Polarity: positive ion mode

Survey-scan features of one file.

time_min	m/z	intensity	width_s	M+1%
16.32	563.516	3.0e1	7	-
16.32	339.349	2.0e1	8	-
16.32	508.470	2.0e1	4	-
16.32	707.481	1.3e1	4	-
16.33	593.568	3.7e1	5	-
16.33	103.960	2.4e1	13	-
16.33	124.088	1.5e1	5	-
16.33	284.913	1.3e1	4	-
16.34	554.545	4.8e1	7	-
16.34	630.588	3.9e1	5	-
16.34	139.986	3.6e1	5	-
16.34	648.650	3.4e1	4	-
16.34	591.563	3.1e1	5	-
16.34	141.986	1.8e1	3	-
16.34	507.464	1.6e1	3	-
16.34	726.666	1.2e1	2	-
16.35	572.516	2.6e1	4	-
16.35	612.533	2.0e1	6	-
16.35	113.014	1.0e1	5	-
16.35	624.638	4.7e1	10	-
16.35	595.596	2.8e1	9	-
16.35	633.620	2.0e1	4	-
16.35	438.376	1.3e1	3	-
16.36	510.496	3.4e1	13	-
16.36	520.476	2.6e1	18	-
16.36	217.111	2.3e1	5	-
16.36	555.554	2.1e1	4	-
16.36	651.660	1.6e1	5	-
16.36	533.354	1.6e1	5	-
16.36	640.543	1.3e1	4	-
16.36	284.296	1.2e1	7	-
16.37	636.623	4.8e1	9	-
16.37	536.515	3.3e1	3	-
16.37	674.647	3.2e1	12	-
16.37	555.442	1.0e1	7	-
16.38	401.280	3.4e1	4	-
16.38	553.548	3.4e1	11	-
16.38	548.513	3.4e1	6	-
16.38	628.576	3.1e1	3	-
16.38	569.561	2.7e1	5	-
